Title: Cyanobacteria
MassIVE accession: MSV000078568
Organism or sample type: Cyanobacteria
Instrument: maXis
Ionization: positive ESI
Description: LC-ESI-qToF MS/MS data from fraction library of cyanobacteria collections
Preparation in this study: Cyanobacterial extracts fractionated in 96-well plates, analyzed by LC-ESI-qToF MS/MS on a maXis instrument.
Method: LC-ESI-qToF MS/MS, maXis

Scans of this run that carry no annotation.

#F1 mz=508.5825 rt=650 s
minor (<10%): 158.963; 162.942; 171.075; 227.090; 505.334; 506.475
intermediate (10-30%): 376.198; 442.302
dominant (>30%): 441.297; 508.581

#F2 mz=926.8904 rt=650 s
minor (<10%): 226.952; 294.943; 320.866; 496.562; 498.907; 509.587
intermediate (10-30%): 522.599; 859.535
dominant (>30%): 494.565; 495.568

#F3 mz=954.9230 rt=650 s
minor (<10%): 129.991; 265.963; 321.185; 494.563
intermediate (10-30%): 158.966; 226.950; 480.509; 524.595
dominant (>30%): 522.596; 523.597

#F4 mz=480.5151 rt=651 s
minor (<10%): 149.022; 216.931; 228.233; 254.283; 256.262; 257.268; 294.174; 442.300
intermediate (10-30%): 441.297
dominant (>30%): 480.512

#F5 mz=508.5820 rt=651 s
minor (<10%): 202.901; 220.933; 385.175; 421.216; 433.267; 455.905
intermediate (10-30%): 371.169; 441.305; 442.299
dominant (>30%): 508.583

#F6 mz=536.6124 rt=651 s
intermediate (10-30%): 226.955; 265.963; 268.966; 282.324; 361.021; 401.937; 455.315; 492.554; 518.554
dominant (>30%): 536.609

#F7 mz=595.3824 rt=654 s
minor (<10%): 146.067; 243.123; 484.166; 508.390; 534.622
intermediate (10-30%): 158.963; 226.955; 492.549; 525.281
dominant (>30%): 595.382

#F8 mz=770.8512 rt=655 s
intermediate (10-30%): 131.039; 294.930; 442.300; 499.899
dominant (>30%): 158.963; 226.952; 430.912; 498.899; 566.894; 634.874

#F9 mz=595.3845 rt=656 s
minor (<10%): 362.930; 456.852; 457.935
intermediate (10-30%): 319.188; 388.245; 525.291; 526.298; 592.638
dominant (>30%): 226.955; 595.383

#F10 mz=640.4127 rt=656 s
intermediate (10-30%): 131.071; 159.001; 214.149; 362.987; 391.191; 569.311; 596.868; 637.408; 638.456
dominant (>30%): 640.414

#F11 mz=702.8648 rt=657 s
minor (<10%): 294.935
intermediate (10-30%): 362.927; 498.905; 566.877; 699.394; 699.762; 700.649
dominant (>30%): 158.965; 226.953; 430.914

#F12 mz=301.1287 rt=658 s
minor (<10%): 151.154; 162.993; 184.893; 185.895; 213.105; 219.999; 232.975; 253.219; 299.155
dominant (>30%): 301.127

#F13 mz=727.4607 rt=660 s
intermediate (10-30%): 158.963; 226.955; 252.878; 320.858; 320.964; 524.826; 592.814; 657.368; 685.417
dominant (>30%): 727.459

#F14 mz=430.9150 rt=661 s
minor (<10%): 149.021; 177.109; 252.877; 429.118
intermediate (10-30%): 129.989; 415.242; 429.168; 429.317
dominant (>30%): 158.966; 226.952

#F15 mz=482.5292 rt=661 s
minor (<10%): 181.131; 216.931; 257.293
intermediate (10-30%): 149.023; 255.285; 464.508
dominant (>30%): 441.296; 442.304; 480.511; 482.528

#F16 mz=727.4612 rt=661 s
minor (<10%): 217.107; 309.176; 320.866; 351.080; 422.906; 524.837; 695.402
intermediate (10-30%): 252.881; 469.916
dominant (>30%): 727.461

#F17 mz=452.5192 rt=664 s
dominant (>30%): 184.889; 214.254; 231.087; 243.947; 253.071; 314.994; 349.233; 413.266; 450.505; 452.520

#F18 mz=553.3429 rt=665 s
minor (<10%): 122.098; 442.226; 464.516; 499.289; 551.635; 551.835
intermediate (10-30%): 441.214; 551.354
dominant (>30%): 497.280; 498.286

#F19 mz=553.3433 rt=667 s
intermediate (10-30%): 265.975; 441.205; 550.347; 550.626; 551.439; 551.835
dominant (>30%): 497.280; 498.286; 551.354; 551.634

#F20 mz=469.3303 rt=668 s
minor (<10%): 197.979; 266.969; 333.195; 466.539; 467.293; 467.327; 467.533
intermediate (10-30%): 265.963; 467.246
dominant (>30%): 469.331

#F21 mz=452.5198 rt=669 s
minor (<10%): 275.164; 372.978
intermediate (10-30%): 111.081; 252.948; 370.338; 386.236; 409.187; 449.206; 449.346
dominant (>30%): 452.518

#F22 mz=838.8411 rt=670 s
minor (<10%): 254.222
intermediate (10-30%): 158.968; 294.942; 362.931; 430.917; 566.890; 567.889; 702.865; 770.859
dominant (>30%): 226.954

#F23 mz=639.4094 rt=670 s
minor (<10%): 129.989; 189.070; 243.180; 244.122; 292.212; 311.297; 364.940; 587.333
intermediate (10-30%): 283.258
dominant (>30%): 639.411

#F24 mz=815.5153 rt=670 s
minor (<10%): 150.130; 371.366
intermediate (10-30%): 226.950; 265.969; 360.852; 362.926; 498.906; 811.551; 813.611
dominant (>30%): 815.515

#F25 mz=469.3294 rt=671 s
minor (<10%): 129.987; 141.090; 289.083; 325.128; 400.201; 404.201; 467.256; 467.546
intermediate (10-30%): 265.963
dominant (>30%): 469.327

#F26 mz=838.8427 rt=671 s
intermediate (10-30%): 158.962; 294.935; 362.929; 430.911; 634.877; 702.865; 771.489; 772.473
dominant (>30%): 226.951; 566.894

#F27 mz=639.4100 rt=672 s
minor (<10%): 226.951; 302.001; 364.926; 573.867; 636.432; 637.385
intermediate (10-30%): 298.020; 413.241; 569.308
dominant (>30%): 639.406

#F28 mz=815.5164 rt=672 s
minor (<10%): 173.155; 265.235; 289.950; 315.178; 320.871; 473.945; 812.578
intermediate (10-30%): 132.992; 226.948
dominant (>30%): 815.513

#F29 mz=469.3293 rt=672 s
minor (<10%): 216.151; 267.030; 268.966; 284.811; 467.538
intermediate (10-30%): 129.988; 211.214; 226.951; 265.964
dominant (>30%): 469.327

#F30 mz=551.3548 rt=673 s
minor (<10%): 342.342; 471.323
intermediate (10-30%): 129.995; 226.954; 243.944; 481.257; 549.340; 549.356; 549.574
dominant (>30%): 551.354

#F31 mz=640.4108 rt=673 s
intermediate (10-30%): 122.100; 158.968; 246.137; 265.961; 287.143; 302.230; 469.941; 569.306; 637.921
dominant (>30%): 640.405

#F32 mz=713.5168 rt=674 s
intermediate (10-30%): 181.101; 226.951; 344.237; 362.928; 381.182; 505.852; 705.753; 709.501
dominant (>30%): 711.430; 713.517

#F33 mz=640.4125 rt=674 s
intermediate (10-30%): 177.986; 409.141; 421.291; 553.299; 569.315; 570.324; 591.291; 637.469
dominant (>30%): 226.951; 640.410

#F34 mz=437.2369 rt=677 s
minor (<10%): 102.117; 165.020; 184.887; 188.993; 214.257; 217.106; 246.009; 315.114; 434.286
dominant (>30%): 437.237

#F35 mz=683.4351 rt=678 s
minor (<10%): 176.942; 226.948; 253.066; 292.234; 430.919; 522.603; 679.516; 681.358; 681.447
dominant (>30%): 683.430

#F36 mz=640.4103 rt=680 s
intermediate (10-30%): 129.991; 210.922; 319.101; 347.142; 348.211; 489.984; 515.874; 519.188; 569.313
dominant (>30%): 640.414

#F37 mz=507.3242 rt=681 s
intermediate (10-30%): 215.088; 257.140; 265.964; 421.217; 437.232; 441.300; 469.334; 504.283; 504.501
dominant (>30%): 507.327

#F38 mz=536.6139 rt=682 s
minor (<10%): 150.167; 242.281; 362.922; 449.210; 483.526; 493.560
intermediate (10-30%): 226.951; 265.965; 284.332
dominant (>30%): 536.608

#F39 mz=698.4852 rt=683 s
intermediate (10-30%): 117.087; 158.967; 311.294; 362.927; 498.901; 696.008
dominant (>30%): 226.954; 430.915; 566.892; 698.482

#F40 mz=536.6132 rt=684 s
minor (<10%): 158.965; 226.952; 470.357; 479.533; 533.335; 533.584; 534.565
intermediate (10-30%): 265.964; 478.529
dominant (>30%): 536.615

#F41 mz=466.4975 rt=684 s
minor (<10%): 463.189
intermediate (10-30%): 226.948; 256.276; 265.963; 463.293; 463.390; 464.296; 464.514
dominant (>30%): 463.782; 466.500

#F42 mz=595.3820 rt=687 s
minor (<10%): 184.883; 456.846; 492.553; 509.264; 525.288; 526.324; 593.838
intermediate (10-30%): 226.953; 362.922
dominant (>30%): 595.383

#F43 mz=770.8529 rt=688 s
intermediate (10-30%): 265.963; 566.893; 634.876; 702.870; 767.554
dominant (>30%): 158.965; 226.953; 362.927; 430.911; 498.903

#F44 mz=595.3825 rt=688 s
intermediate (10-30%): 158.964; 226.952; 320.863; 464.533; 492.548; 525.290; 526.289; 553.450; 592.645
dominant (>30%): 595.382

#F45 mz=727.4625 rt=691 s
minor (<10%): 205.204; 252.874; 265.966; 401.940; 524.819; 698.979
intermediate (10-30%): 226.952; 253.878; 685.435
dominant (>30%): 727.459

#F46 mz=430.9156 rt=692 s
minor (<10%): 133.093; 227.959; 228.956; 311.287; 362.926; 415.255; 429.279
intermediate (10-30%): 158.964; 429.317
dominant (>30%): 226.952

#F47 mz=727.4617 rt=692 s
minor (<10%): 265.957; 320.852; 331.069; 430.914; 509.867; 657.356; 707.446
intermediate (10-30%): 226.947; 685.433
dominant (>30%): 727.459

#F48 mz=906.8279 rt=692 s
intermediate (10-30%): 265.959; 430.913; 565.239; 625.263; 702.870; 770.856; 904.568
dominant (>30%): 226.953; 362.924; 903.567

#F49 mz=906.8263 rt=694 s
intermediate (10-30%): 430.913; 625.257; 770.857
dominant (>30%): 158.965; 226.951; 362.925; 566.255; 634.884; 903.561; 904.564

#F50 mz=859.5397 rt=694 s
intermediate (10-30%): 158.985; 226.952; 310.942; 362.937; 441.292; 475.923; 495.574; 599.496; 660.801
dominant (>30%): 859.533

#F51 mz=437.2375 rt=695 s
minor (<10%): 198.966; 200.112; 227.023; 321.858; 371.157; 420.356; 434.751; 435.712
intermediate (10-30%): 435.351
dominant (>30%): 437.237

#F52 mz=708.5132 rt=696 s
intermediate (10-30%): 226.955; 439.198; 496.271; 607.388
dominant (>30%): 495.264; 551.332; 552.328; 663.450; 664.455; 708.509

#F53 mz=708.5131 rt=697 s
intermediate (10-30%): 226.951; 439.201; 552.334; 607.393
dominant (>30%): 495.269; 496.269; 551.328; 663.454; 664.455; 708.511

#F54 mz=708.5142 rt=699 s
intermediate (10-30%): 552.329; 607.389; 608.398
dominant (>30%): 439.203; 495.266; 496.269; 551.328; 663.453; 664.458; 708.512

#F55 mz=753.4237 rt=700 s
minor (<10%): 293.195; 419.744; 430.911; 688.436
intermediate (10-30%): 94.067; 226.952; 687.443; 753.421
dominant (>30%): 685.437; 686.439

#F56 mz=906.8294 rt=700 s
intermediate (10-30%): 294.946; 634.874; 770.855; 771.848; 904.558
dominant (>30%): 226.951; 245.099; 362.928; 430.916; 903.563

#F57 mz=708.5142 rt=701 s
minor (<10%): 608.395
intermediate (10-30%): 439.204; 552.331; 607.393
dominant (>30%): 495.269; 496.269; 551.330; 663.455; 664.458; 708.513

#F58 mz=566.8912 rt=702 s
intermediate (10-30%): 258.271; 265.958; 522.551; 532.359; 564.605
dominant (>30%): 158.964; 226.952; 294.940; 362.925; 430.921

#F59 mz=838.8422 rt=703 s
intermediate (10-30%): 174.080; 177.138; 362.929; 430.910; 498.900; 566.890; 634.878; 702.859
dominant (>30%): 173.079; 226.953

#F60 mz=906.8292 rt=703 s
intermediate (10-30%): 430.916; 634.877; 635.867; 702.870; 904.590
dominant (>30%): 158.963; 226.951; 245.102; 362.924; 903.572

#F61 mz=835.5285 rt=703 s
intermediate (10-30%): 158.965; 174.083; 227.959; 430.915; 498.896; 566.888; 634.874; 702.870
dominant (>30%): 173.079; 226.952

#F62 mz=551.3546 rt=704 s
intermediate (10-30%): 226.950; 254.291; 481.259; 482.254; 509.546; 510.557; 548.341; 548.572
dominant (>30%): 508.541; 551.353

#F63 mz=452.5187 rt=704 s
minor (<10%): 180.079; 281.094; 288.125; 385.236; 413.285; 449.193
intermediate (10-30%): 228.266; 393.215; 450.225
dominant (>30%): 452.517

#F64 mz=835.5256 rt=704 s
intermediate (10-30%): 158.963; 173.105; 430.911; 498.903; 634.876; 771.488
dominant (>30%): 173.077; 226.951; 566.886; 702.862

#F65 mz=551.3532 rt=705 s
minor (<10%): 142.062; 284.333; 461.269
intermediate (10-30%): 298.343; 481.260; 499.914; 503.238; 509.550
dominant (>30%): 508.542; 551.353

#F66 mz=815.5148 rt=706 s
minor (<10%): 135.104; 229.133
intermediate (10-30%): 151.130; 294.935; 542.924; 683.437; 813.470
dominant (>30%): 150.128; 226.954; 815.510

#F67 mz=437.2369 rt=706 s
minor (<10%): 129.991; 320.865; 355.135; 367.204; 377.318; 434.210; 434.756; 435.224
intermediate (10-30%): 434.279
dominant (>30%): 437.236

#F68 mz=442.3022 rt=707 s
dominant (>30%): 215.092; 269.241; 294.943; 328.139; 375.245; 401.972; 439.251; 440.262; 440.402; 442.300

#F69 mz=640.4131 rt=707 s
intermediate (10-30%): 136.120; 158.964; 226.954; 230.132; 242.929; 282.308; 284.261; 310.311; 638.393
dominant (>30%): 640.408

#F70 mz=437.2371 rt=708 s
minor (<10%): 158.011; 184.884; 232.982; 249.081; 283.185; 320.859; 349.196
intermediate (10-30%): 435.246; 435.287
dominant (>30%): 437.236

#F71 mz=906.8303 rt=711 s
intermediate (10-30%): 158.971; 265.961; 566.884; 634.879; 702.863; 903.569; 904.565
dominant (>30%): 226.953; 362.927; 430.914

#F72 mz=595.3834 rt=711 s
minor (<10%): 148.941; 294.940; 327.232; 331.176
intermediate (10-30%): 158.966; 226.951; 254.289; 362.924; 525.290
dominant (>30%): 595.381

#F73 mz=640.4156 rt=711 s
intermediate (10-30%): 137.106; 197.981; 311.294; 638.611; 638.673
dominant (>30%): 226.950; 283.262; 553.294; 569.314; 640.412

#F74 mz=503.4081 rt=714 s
minor (<10%): 226.956; 436.933; 464.243; 468.804; 500.286; 500.812; 501.376; 501.462
intermediate (10-30%): 437.236
dominant (>30%): 503.408

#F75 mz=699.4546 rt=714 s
intermediate (10-30%): 294.935; 362.927; 498.911; 566.886; 634.869; 697.417
dominant (>30%): 158.962; 226.953; 430.913; 699.451

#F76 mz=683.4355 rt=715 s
minor (<10%): 174.084; 199.095; 243.948; 305.158; 386.243; 498.894; 614.343
intermediate (10-30%): 226.952; 613.332
dominant (>30%): 683.435

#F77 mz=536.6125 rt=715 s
minor (<10%): 158.963; 230.933
intermediate (10-30%): 217.119; 226.955; 284.295; 482.513; 534.372; 534.569
dominant (>30%): 265.962; 536.616

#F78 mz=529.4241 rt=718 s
minor (<10%): 110.105; 151.150; 158.966; 226.952; 294.940; 303.106; 362.934; 526.293; 527.289
dominant (>30%): 529.423

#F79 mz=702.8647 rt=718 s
minor (<10%): 52.964; 364.938
intermediate (10-30%): 158.963; 294.939; 362.929; 498.900; 566.888; 700.410
dominant (>30%): 226.953; 430.915

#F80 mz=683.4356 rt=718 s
minor (<10%): 122.093; 158.965; 191.084; 226.951; 241.118; 335.797; 379.918; 494.578; 681.424
dominant (>30%): 683.436

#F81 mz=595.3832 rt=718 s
intermediate (10-30%): 226.950; 282.317; 362.925; 430.911; 507.582; 525.288; 530.526; 538.586
dominant (>30%): 529.426; 595.383

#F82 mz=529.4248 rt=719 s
minor (<10%): 158.964; 219.209; 226.952; 275.204; 427.310; 526.289; 527.296; 527.406; 527.449
dominant (>30%): 529.424

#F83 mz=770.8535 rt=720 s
minor (<10%): 158.966; 263.120; 369.079; 634.881; 702.866
intermediate (10-30%): 362.928; 566.892
dominant (>30%): 226.953; 430.916; 498.900

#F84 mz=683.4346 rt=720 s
minor (<10%): 178.170; 226.950; 274.191; 311.149; 439.189; 459.798; 474.288; 639.512; 681.416
dominant (>30%): 683.436

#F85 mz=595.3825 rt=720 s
minor (<10%): 460.857; 526.292
intermediate (10-30%): 158.964; 226.951; 282.324; 525.289; 529.421; 530.416; 593.351
dominant (>30%): 595.382

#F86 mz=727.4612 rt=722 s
minor (<10%): 164.914; 215.090; 226.954; 265.954; 318.883; 545.534; 687.445
intermediate (10-30%): 685.431; 686.434
dominant (>30%): 727.457

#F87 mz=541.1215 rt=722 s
intermediate (10-30%): 129.986; 265.961; 301.077; 305.117; 341.189; 479.534; 538.327; 538.579
dominant (>30%): 537.610; 541.119

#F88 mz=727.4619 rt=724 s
minor (<10%): 122.096; 184.891; 475.870; 594.922; 725.550
intermediate (10-30%): 226.951; 686.441; 725.470
dominant (>30%): 685.435; 727.458

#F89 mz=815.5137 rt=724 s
minor (<10%): 129.988; 294.933; 386.241; 471.975; 494.554; 542.944
intermediate (10-30%): 158.966; 226.951; 430.920
dominant (>30%): 815.506

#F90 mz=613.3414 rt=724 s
minor (<10%): 135.006; 443.186; 541.846
intermediate (10-30%): 609.676; 610.380; 611.358; 611.424; 611.601; 611.679
dominant (>30%): 613.342

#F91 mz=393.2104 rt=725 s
minor (<10%): 95.921; 159.970; 241.176; 249.119; 327.237; 355.254; 367.775; 391.253
intermediate (10-30%): 158.964
dominant (>30%): 393.210

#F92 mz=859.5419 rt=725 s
intermediate (10-30%): 201.090; 252.880; 403.280; 441.311; 634.217; 660.829; 770.847; 854.629
dominant (>30%): 226.948; 859.535

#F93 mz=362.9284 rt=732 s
minor (<10%): 129.984; 215.109; 228.950; 295.162; 305.161; 360.236
intermediate (10-30%): 361.145; 361.196
dominant (>30%): 158.964; 226.952

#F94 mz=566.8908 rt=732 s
intermediate (10-30%): 148.007; 363.932; 371.281; 531.314; 565.339
dominant (>30%): 158.963; 226.953; 294.938; 362.928; 430.914

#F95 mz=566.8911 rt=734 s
minor (<10%): 363.935
intermediate (10-30%): 158.966; 265.961; 294.934; 310.311; 431.916; 564.605
dominant (>30%): 226.952; 362.928; 430.911

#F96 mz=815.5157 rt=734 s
intermediate (10-30%): 158.962; 200.964; 265.955; 281.940; 337.137; 448.360; 474.366; 813.501
dominant (>30%): 226.953; 815.513

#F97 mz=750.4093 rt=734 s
minor (<10%): 693.350
intermediate (10-30%): 226.952; 712.378; 713.402; 746.843; 747.853; 748.862
dominant (>30%): 709.382; 710.383; 711.380

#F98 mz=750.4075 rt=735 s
minor (<10%): 693.351; 713.380; 746.841; 747.852; 750.399
intermediate (10-30%): 226.953; 712.381
dominant (>30%): 709.380; 710.381; 711.383

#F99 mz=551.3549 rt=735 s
minor (<10%): 199.120; 327.231; 548.373; 549.438
intermediate (10-30%): 226.956; 282.314; 481.265; 508.543; 548.592
dominant (>30%): 551.356

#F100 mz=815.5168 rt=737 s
minor (<10%): 200.947; 256.269; 291.219; 514.881
intermediate (10-30%): 158.966; 226.955; 265.959; 362.924; 782.280
dominant (>30%): 815.515
